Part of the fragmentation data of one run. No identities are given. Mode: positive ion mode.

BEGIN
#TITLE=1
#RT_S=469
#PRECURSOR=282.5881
m/e         norm. int.
=======================
280.082     38
272.081     13
271.078     100
271.038     7
262.073     19
261.873     4
241.171     4
210.058     6
193.932     4
177.048     6
END

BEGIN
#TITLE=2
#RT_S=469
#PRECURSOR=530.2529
m/e         norm. int.
=======================
530.259     17
487.208     13
486.195     35
485.194     100
283.134     33
229.084     18
203.066     25
190.057     22
189.054     75
131.046     13
END

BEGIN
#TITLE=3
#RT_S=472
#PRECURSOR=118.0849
m/e         norm. int.
=======================
118.085     100
115.962     11
100.109     7
98.984      5
82.027      8
END

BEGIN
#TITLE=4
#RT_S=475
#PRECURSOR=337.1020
m/e         norm. int.
=======================
337.100     100
323.177     13
322.387     12
309.896     13
308.911     14
253.146     17
248.948     13
229.085     14
220.066     13
215.130     14
END

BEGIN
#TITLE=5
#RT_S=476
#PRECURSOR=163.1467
m/e         norm. int.
=======================
163.146     100
139.978     6
136.056     4
121.104     8
120.961     6
117.979     6
108.090     11
107.083     36
81.069      28
76.928      6
END

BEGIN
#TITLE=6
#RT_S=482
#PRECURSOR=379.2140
m/e         norm. int.
=======================
379.215     100
361.183     10
257.114     14
221.189     19
218.074     10
217.067     10
195.052     50
159.027     10
147.113     11
119.081     12
END

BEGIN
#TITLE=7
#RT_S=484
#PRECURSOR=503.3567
m/e         norm. int.
=======================
379.213     100
319.140     19
279.106     20
235.085     25
217.072     24
203.178     38
195.052     35
177.041     47
163.146     36
107.084     23
END

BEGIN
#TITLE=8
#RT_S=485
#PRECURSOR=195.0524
m/e         norm. int.
=======================
195.049     19
193.057     100
184.053     14
182.052     23
179.044     22
170.955     20
170.035     23
161.035     33
135.039     18
133.043     32
END

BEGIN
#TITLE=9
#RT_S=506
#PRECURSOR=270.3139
m/e         norm. int.
=======================
270.312     100
251.905     8
245.102     9
234.148     13
231.943     10
229.212     8
200.055     10
196.055     10
195.171     10
169.898     10
END

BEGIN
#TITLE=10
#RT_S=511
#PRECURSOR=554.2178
m/e         norm. int.
=======================
554.217     100
492.747     6
443.235     4
434.490     5
427.354     6
368.854     4
338.099     38
311.109     10
310.106     26
308.057     4
END

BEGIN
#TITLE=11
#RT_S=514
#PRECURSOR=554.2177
m/e         norm. int.
=======================
554.212     100
540.494     9
472.820     11
459.816     10
406.838     12
376.878     12
338.100     21
311.110     20
310.109     20
268.057     10
END

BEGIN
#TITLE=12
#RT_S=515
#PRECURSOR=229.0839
m/e         norm. int.
=======================
229.083     100
227.060     3
211.074     6
187.071     3
187.039     9
183.080     3
176.052     3
175.036     16
155.135     3
131.044     3
END

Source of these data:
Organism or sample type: Citrus sinensis
Acquired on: maXis 4G
Preparation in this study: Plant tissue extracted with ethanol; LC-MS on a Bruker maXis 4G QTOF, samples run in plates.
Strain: Parson Brown
Material: Leaf
Genotype: rootstock: Sour Orange
Hlb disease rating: 2
Health: Unclassified
Dataset: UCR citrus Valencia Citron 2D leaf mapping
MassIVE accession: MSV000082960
